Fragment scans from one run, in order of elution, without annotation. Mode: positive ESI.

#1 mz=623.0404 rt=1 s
(393.969 15) | (413.976 9) | (415.971 11) | (455.987 14) | (475.993 15) | (477.988 33) | (540.005 88) | (541.005 9) | (558.017 26) | (623.032 100)

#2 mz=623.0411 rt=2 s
(331.953 9) | (393.971 20) | (413.976 10) | (415.973 10) | (455.985 19) | (475.994 20) | (477.988 34) | (540.006 100) | (541.010 12) | (558.016 30)

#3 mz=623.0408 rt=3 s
(393.971 15) | (413.978 10) | (415.971 11) | (455.988 15) | (475.993 17) | (477.989 32) | (540.005 88) | (541.007 9) | (558.019 26) | (623.032 100)

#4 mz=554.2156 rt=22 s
(85.028 22) | (97.028 59) | (117.053 11) | (127.038 20) | (136.039 11) | (143.069 100) | (145.049 13) | (154.048 27) | (185.080 19) | (203.090 37)

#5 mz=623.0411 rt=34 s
(331.952 8) | (393.969 17) | (413.976 9) | (415.970 8) | (455.988 18) | (475.993 25) | (477.989 33) | (540.005 100) | (541.008 14) | (558.016 31)

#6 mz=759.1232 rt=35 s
(121.064 38) | (138.091 24) | (622.030 100) | (623.028 11)

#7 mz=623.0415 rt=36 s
(331.955 7) | (393.971 16) | (413.977 10) | (415.973 11) | (455.988 19) | (475.992 20) | (477.989 36) | (540.005 100) | (541.009 11) | (558.016 28)

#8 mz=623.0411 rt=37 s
(331.952 9) | (393.970 21) | (413.976 9) | (415.971 13) | (455.986 18) | (475.992 18) | (477.989 37) | (540.006 100) | (541.009 13) | (558.018 30)

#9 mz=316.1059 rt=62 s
(69.033 7) | (85.027 8) | (92.049 8) | (108.045 13) | (110.059 8) | (136.038 100) | (137.040 12) | (154.049 35) | (162.057 8) | (178.050 8)

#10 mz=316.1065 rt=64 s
(85.028 33) | (92.047 7) | (97.027 8) | (108.042 27) | (110.058 11) | (121.026 6) | (122.060 5) | (136.039 100) | (154.049 28) | (178.052 7)

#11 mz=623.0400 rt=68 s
(393.972 16) | (413.976 13) | (415.972 11) | (455.985 14) | (475.993 16) | (477.987 29) | (540.006 92) | (541.008 10) | (558.015 30) | (623.031 100)

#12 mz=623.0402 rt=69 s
(331.953 11) | (393.969 21) | (413.978 11) | (415.971 10) | (455.985 14) | (475.993 18) | (477.988 31) | (540.005 92) | (558.016 33) | (623.032 100)

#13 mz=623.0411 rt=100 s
(351.958 7) | (393.970 20) | (413.975 8) | (415.971 13) | (455.986 16) | (475.994 17) | (477.989 39) | (540.007 100) | (541.008 12) | (558.017 33)

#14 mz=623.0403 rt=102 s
(393.971 17) | (413.977 8) | (415.974 10) | (455.987 14) | (475.993 17) | (477.989 29) | (540.006 84) | (541.011 9) | (558.018 26) | (623.032 100)

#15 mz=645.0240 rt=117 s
(271.085 4) | (643.244 100) | (645.017 5)

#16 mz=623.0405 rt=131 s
(393.970 17) | (413.977 10) | (415.971 10) | (455.986 16) | (475.994 18) | (477.990 33) | (540.006 87) | (541.010 10) | (558.015 29) | (623.032 100)

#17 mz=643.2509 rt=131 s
(330.107 12) | (331.102 3) | (643.243 100)

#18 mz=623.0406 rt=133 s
(393.970 19) | (413.972 9) | (415.971 13) | (455.989 16) | (475.992 19) | (477.989 38) | (540.007 100) | (541.009 14) | (558.017 26) | (623.032 92)

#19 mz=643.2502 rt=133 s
(258.083 2) | (330.109 10) | (331.114 4) | (424.177 2) | (643.243 100)

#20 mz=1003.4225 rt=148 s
(143.068 69) | (144.072 6) | (185.081 21) | (203.090 65) | (221.100 100) | (222.104 14) | (279.146 7) | (325.110 10) | (383.156 30) | (441.195 10)

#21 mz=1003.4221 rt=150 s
(81.034 6) | (127.038 8) | (143.069 69) | (144.072 13) | (185.079 18) | (203.092 57) | (221.101 100) | (279.143 7) | (383.156 22) | (441.194 8)

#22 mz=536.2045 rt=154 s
(85.028 35) | (97.027 67) | (143.069 40) | (154.049 63) | (178.049 35) | (196.059 74) | (262.069 27) | (280.082 42) | (298.090 100) | (316.103 27)

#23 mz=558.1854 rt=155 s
(70.064 5) | (303.104 10) | (363.125 100) | (364.126 11) | (558.187 10)

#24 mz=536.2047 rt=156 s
(85.027 49) | (97.027 76) | (143.069 64) | (154.049 100) | (166.050 41) | (178.049 57) | (196.060 87) | (280.080 53) | (298.090 85) | (316.101 34)

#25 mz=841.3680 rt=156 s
(85.027 10) | (97.027 19) | (143.069 100) | (144.071 6) | (145.048 7) | (185.080 14) | (203.089 64) | (204.094 7) | (221.102 29) | (442.197 5)

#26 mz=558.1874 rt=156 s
(126.054 5) | (303.105 11) | (363.125 100) | (364.129 20) | (540.182 5)

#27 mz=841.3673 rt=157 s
(97.027 10) | (143.070 100) | (144.071 6) | (145.048 9) | (155.069 6) | (173.082 9) | (185.079 15) | (203.090 38) | (204.095 7) | (221.098 22)

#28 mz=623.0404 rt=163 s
(351.959 11) | (393.970 13) | (413.976 11) | (415.972 16) | (455.989 15) | (475.994 22) | (477.990 39) | (540.005 100) | (541.008 11) | (558.015 30)

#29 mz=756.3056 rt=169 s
(85.027 9) | (97.028 18) | (127.038 9) | (143.070 31) | (154.049 17) | (196.060 24) | (280.082 18) | (298.089 61) | (316.103 100) | (317.105 10)

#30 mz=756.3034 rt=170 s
(97.028 20) | (143.070 26) | (154.049 19) | (196.061 19) | (203.093 9) | (262.068 7) | (280.082 21) | (298.091 84) | (316.101 100) | (317.107 15)

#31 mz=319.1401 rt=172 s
(70.064 10) | (84.080 13) | (86.094 9) | (110.070 11) | (116.070 24) | (173.123 12) | (212.156 9) | (239.150 15) | (261.129 100) | (262.135 11)

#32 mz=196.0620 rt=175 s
(80.049 85) | (81.052 5) | (108.043 100) | (109.047 5) | (136.038 36) | (178.048 5)

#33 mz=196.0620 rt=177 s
(80.049 77) | (108.043 100) | (109.048 4) | (136.038 34) | (178.048 4)

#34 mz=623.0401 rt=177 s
(385.071 15) | (393.968 14) | (413.975 9) | (415.973 10) | (455.989 11) | (475.992 19) | (477.987 28) | (540.006 83) | (558.019 26) | (623.032 100)

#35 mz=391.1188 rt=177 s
(108.043 6) | (136.038 48) | (137.042 6) | (178.049 100) | (179.052 9) | (196.059 61) | (197.062 7)

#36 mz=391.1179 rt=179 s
(84.042 5) | (110.058 5) | (136.038 32) | (137.048 5) | (152.069 6) | (178.049 100) | (179.055 8) | (196.060 43) | (197.062 9) | (252.017 7)

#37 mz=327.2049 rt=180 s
(87.044 6) | (89.059 100) | (130.083 4) | (133.085 22) | (178.049 12) | (190.015 6) | (208.025 4) | (215.136 4) | (226.039 5) | (255.075 4)

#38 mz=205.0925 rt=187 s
(100.991 52) | (117.039 12) | (119.001 18) | (126.043 31) | (139.051 25) | (145.016 100) | (161.063 40) | (163.025 41) | (183.078 10) | (189.042 43)

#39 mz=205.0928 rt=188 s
(100.990 57) | (119.001 13) | (124.991 12) | (126.042 19) | (139.050 43) | (145.016 100) | (161.062 29) | (163.027 44) | (183.075 12) | (189.042 72)

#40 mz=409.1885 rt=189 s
(349.182 58) | (350.186 7) | (407.188 100) | (409.189 10)

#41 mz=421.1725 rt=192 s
(86.096 3) | (305.155 13) | (363.161 67) | (364.163 13) | (421.167 100)

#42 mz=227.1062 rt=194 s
(100.990 62) | (139.050 78) | (145.016 100) | (161.063 87) | (163.026 74) | (183.077 71) | (189.043 95) | (205.091 59) | (207.053 78) | (227.103 52)

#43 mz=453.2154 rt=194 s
(110.069 45) | (126.054 50) | (251.082 39) | (277.098 41) | (321.133 49) | (439.216 42) | (451.215 100)

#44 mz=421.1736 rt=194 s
(84.042 7) | (89.058 11) | (90.062 9) | (133.087 6) | (136.074 11) | (305.156 18) | (361.167 4) | (363.161 100) | (364.159 13) | (365.163 6)

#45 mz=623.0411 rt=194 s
(393.969 13) | (413.975 10) | (415.971 9) | (455.985 10) | (475.992 12) | (477.988 24) | (540.005 79) | (541.008 8) | (558.017 26) | (623.032 100)

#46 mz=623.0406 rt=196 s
(393.970 18) | (413.976 9) | (415.973 11) | (455.989 18) | (475.992 15) | (477.990 35) | (540.004 85) | (541.005 11) | (558.017 24) | (623.033 100)

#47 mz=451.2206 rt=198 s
(393.209 40) | (394.213 6) | (451.214 100)

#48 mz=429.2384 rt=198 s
(86.096 7) | (87.043 35) | (89.058 100) | (103.038 58) | (133.084 59) | (138.092 6) | (175.095 6) | (177.111 13) | (240.109 7) | (253.161 6)

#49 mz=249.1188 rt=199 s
(145.016 73) | (161.063 74) | (163.026 53) | (183.077 40) | (189.043 91) | (205.090 66) | (207.052 72) | (227.102 85) | (233.069 100) | (249.117 100)

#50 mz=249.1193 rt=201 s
(145.017 67) | (161.063 64) | (163.026 40) | (183.077 43) | (189.043 94) | (205.090 44) | (207.053 62) | (227.103 57) | (233.068 100) | (249.115 67)

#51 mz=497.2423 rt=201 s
(146.071 21) | (167.087 26) | (173.127 27) | (216.059 21) | (495.243 100)

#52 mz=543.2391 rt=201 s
(233.072 16) | (251.079 15) | (277.095 24) | (321.119 10) | (453.197 22) | (481.265 26) | (482.263 17) | (497.226 100) | (498.229 31) | (499.226 11)

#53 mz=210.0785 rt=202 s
(77.039 5) | (80.049 37) | (81.033 5) | (84.957 5) | (92.054 6) | (108.043 100) | (110.057 10) | (136.038 46) | (192.064 14)

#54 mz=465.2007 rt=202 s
(89.060 6) | (156.079 5) | (158.078 5) | (180.100 7) | (254.037 11) | (331.076 5) | (349.181 14) | (407.186 45) | (408.189 17) | (465.196 100)

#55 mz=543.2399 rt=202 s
(233.068 16) | (251.082 17) | (277.100 24) | (303.108 13) | (321.117 8) | (365.148 9) | (453.199 27) | (481.264 26) | (497.225 100) | (498.227 24)

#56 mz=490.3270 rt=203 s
(87.043 11) | (89.059 26) | (103.038 56) | (131.068 7) | (133.086 21) | (147.064 6) | (175.097 4) | (177.111 8) | (207.120 6) | (437.236 100)

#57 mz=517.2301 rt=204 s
(86.098 2) | (87.046 3) | (89.058 5) | (110.069 3) | (120.079 2) | (133.085 10) | (157.127 2) | (177.113 3) | (409.109 3) | (517.223 100)

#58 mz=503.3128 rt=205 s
(87.044 9) | (89.059 100) | (90.062 5) | (133.085 80) | (134.088 6) | (177.111 18)

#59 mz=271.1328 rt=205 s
(145.016 32) | (161.063 29) | (189.042 42) | (205.089 21) | (207.053 35) | (227.103 33) | (233.068 67) | (249.116 55) | (251.080 34) | (271.129 100)

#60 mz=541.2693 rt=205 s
(271.132 1) | (539.263 1) | (541.262 100)

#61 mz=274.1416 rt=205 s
(111.041 38) | (145.016 69) | (161.063 31) | (163.027 31) | (189.040 32) | (190.045 25) | (195.058 24) | (207.054 42) | (233.068 100) | (234.075 26)

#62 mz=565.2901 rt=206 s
(87.044 6) | (89.058 17) | (133.085 22) | (177.111 16) | (257.051 7) | (283.112 5) | (357.055 6) | (526.281 6) | (527.270 6) | (565.283 100)

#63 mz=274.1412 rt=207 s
(111.042 54) | (161.065 51) | (163.029 64) | (189.042 100) | (207.054 73) | (233.073 81) | (234.075 68) | (250.116 57) | (251.082 71) | (272.133 70)

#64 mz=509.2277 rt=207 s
(70.064 2) | (89.060 14) | (133.084 4) | (136.072 2) | (201.127 2) | (393.215 2) | (451.214 33) | (452.220 10) | (453.215 3) | (509.220 100)

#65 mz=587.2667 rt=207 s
(233.068 8) | (277.096 12) | (347.127 7) | (497.225 8) | (525.285 19) | (526.288 14) | (541.251 100) | (542.255 32) | (543.264 9)

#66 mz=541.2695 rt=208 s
(481.264 17) | (539.267 100) | (541.262 38)

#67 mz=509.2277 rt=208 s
(89.060 7) | (301.095 3) | (393.203 3) | (394.223 3) | (451.216 40) | (452.213 6) | (509.220 100)

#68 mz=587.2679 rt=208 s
(101.070 14) | (183.113 11) | (277.096 24) | (321.123 13) | (391.156 12) | (497.230 11) | (525.290 28) | (526.289 22) | (541.254 100) | (542.255 32)

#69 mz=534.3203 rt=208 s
(87.044 16) | (89.059 59) | (103.038 100) | (104.041 12) | (133.085 49) | (134.088 8) | (147.064 18) | (177.110 22) | (201.118 11) | (481.261 85)

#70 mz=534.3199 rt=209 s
(87.044 23) | (89.059 35) | (103.038 80) | (121.084 13) | (131.073 13) | (133.085 53) | (147.064 19) | (177.112 19) | (473.145 11) | (481.261 100)

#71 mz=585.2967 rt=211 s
(273.110 1) | (583.296 1) | (585.288 100)

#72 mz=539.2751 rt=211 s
(114.064 19) | (239.087 15) | (481.266 100) | (482.267 50) | (483.264 17)

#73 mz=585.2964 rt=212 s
(120.078 1) | (133.082 1) | (351.131 1) | (495.015 1) | (525.310 1) | (558.015 1) | (583.294 7) | (585.288 100)

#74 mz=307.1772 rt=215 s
(89.059 100) | (120.077 6) | (122.060 6) | (133.085 80) | (134.091 8) | (136.077 8) | (144.076 10) | (147.056 5) | (175.054 9) | (177.111 21)

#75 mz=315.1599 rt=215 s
(161.063 29) | (189.044 36) | (196.085 29) | (218.098 38) | (233.070 75) | (240.112 30) | (251.079 35) | (271.129 30) | (277.095 66) | (293.142 100)

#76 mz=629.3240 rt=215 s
(133.084 1) | (315.157 1) | (627.322 1) | (629.316 100)

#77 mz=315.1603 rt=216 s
(161.064 28) | (174.071 32) | (189.043 33) | (196.084 37) | (205.090 28) | (207.054 40) | (233.069 84) | (251.080 26) | (277.096 57) | (293.143 100)

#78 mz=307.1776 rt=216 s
(73.027 11) | (89.059 100) | (133.085 46) | (144.075 14) | (168.983 10) | (173.079 10) | (177.109 30) | (180.098 10) | (259.110 9) | (305.151 11)

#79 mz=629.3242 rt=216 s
(569.314 6) | (613.332 4) | (627.320 100)

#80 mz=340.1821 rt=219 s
(89.058 9) | (133.085 12) | (218.099 3) | (233.071 6) | (234.074 3) | (315.656 9) | (337.168 8) | (337.670 32) | (338.170 9) | (340.177 100)

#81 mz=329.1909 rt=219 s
(73.030 5) | (87.043 5) | (89.059 100) | (90.064 6) | (133.085 96) | (144.076 14) | (166.086 4) | (177.111 42) | (221.138 6)

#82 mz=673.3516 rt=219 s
(539.168 34) | (670.312 36) | (671.351 100)

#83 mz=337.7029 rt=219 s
(89.058 53) | (133.085 49) | (196.083 37) | (218.097 38) | (233.069 66) | (251.079 48) | (277.095 54) | (315.156 100) | (315.657 41) | (321.123 33)

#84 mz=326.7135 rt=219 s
(73.026 6) | (87.042 7) | (89.059 100) | (90.062 7) | (102.066 15) | (124.079 8) | (131.069 7) | (133.084 66) | (177.111 29) | (178.115 10)

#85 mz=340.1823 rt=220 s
(87.043 16) | (89.059 35) | (111.043 12) | (133.085 36) | (177.110 12) | (218.093 10) | (233.067 13) | (277.094 16) | (337.669 100) | (338.171 52)

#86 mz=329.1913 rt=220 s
(80.052 6) | (87.044 8) | (89.059 100) | (90.062 6) | (131.068 7) | (133.085 69) | (134.088 4) | (144.075 8) | (177.110 38) | (221.136 16)

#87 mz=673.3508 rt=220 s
(135.011 1) | (177.111 1) | (359.155 1) | (671.347 20) | (673.342 100)

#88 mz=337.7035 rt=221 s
(89.059 73) | (120.079 26) | (133.085 32) | (183.076 27) | (218.097 48) | (233.068 83) | (277.095 68) | (315.157 100) | (315.656 36) | (321.121 51)

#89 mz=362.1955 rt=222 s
(89.059 6) | (133.085 5) | (144.074 2) | (177.111 2) | (337.672 2) | (359.184 2) | (359.684 11) | (360.185 4) | (360.687 1) | (362.190 100)

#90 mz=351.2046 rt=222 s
(87.043 5) | (89.059 100) | (102.066 7) | (124.079 5) | (131.069 7) | (133.085 89) | (134.088 10) | (144.077 16) | (177.111 40) | (221.136 12)

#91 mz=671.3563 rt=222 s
(227.112 50) | (606.720 50) | (613.336 100) | (615.356 49)

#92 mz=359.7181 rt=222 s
(89.059 100) | (133.084 84) | (144.075 33) | (177.110 41) | (218.098 37) | (233.068 28) | (262.124 29) | (277.094 46) | (337.170 72) | (337.670 39)

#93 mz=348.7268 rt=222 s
(73.028 6) | (80.053 7) | (87.043 9) | (89.059 100) | (102.068 6) | (124.078 7) | (131.068 6) | (133.084 77) | (144.074 6) | (177.110 36)

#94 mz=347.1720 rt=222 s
(73.027 6) | (80.054 9) | (89.059 100) | (102.067 16) | (124.080 6) | (133.085 67) | (134.089 7) | (146.092 7) | (177.111 25) | (347.171 7)

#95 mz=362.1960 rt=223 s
(89.059 65) | (133.085 45) | (144.076 13) | (177.111 32) | (233.070 11) | (277.096 12) | (337.673 16) | (359.179 18) | (359.682 100) | (360.186 28)

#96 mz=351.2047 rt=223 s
(73.029 6) | (89.059 100) | (90.063 5) | (102.067 5) | (122.064 5) | (133.085 70) | (134.089 6) | (144.076 17) | (177.111 37) | (221.138 10)

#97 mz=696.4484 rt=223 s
(87.043 5) | (89.059 62) | (131.068 5) | (133.085 100) | (134.089 6) | (177.111 35) | (221.137 7) | (679.414 13) | (680.414 4)

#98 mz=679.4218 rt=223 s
(87.042 9) | (89.059 78) | (90.064 4) | (131.069 9) | (133.085 100) | (134.088 10) | (175.095 5) | (177.111 42) | (178.115 5) | (221.137 7)

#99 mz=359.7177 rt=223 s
(89.059 100) | (133.085 78) | (144.075 33) | (177.110 33) | (233.069 49) | (240.111 22) | (262.124 28) | (277.094 29) | (321.120 19) | (337.169 57)

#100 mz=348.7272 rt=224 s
(73.028 11) | (80.053 11) | (87.045 18) | (89.059 90) | (102.066 26) | (120.080 6) | (133.085 100) | (166.085 8) | (177.111 36) | (221.136 10)

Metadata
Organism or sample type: Homo sapiens
Acquired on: maXis
Preparation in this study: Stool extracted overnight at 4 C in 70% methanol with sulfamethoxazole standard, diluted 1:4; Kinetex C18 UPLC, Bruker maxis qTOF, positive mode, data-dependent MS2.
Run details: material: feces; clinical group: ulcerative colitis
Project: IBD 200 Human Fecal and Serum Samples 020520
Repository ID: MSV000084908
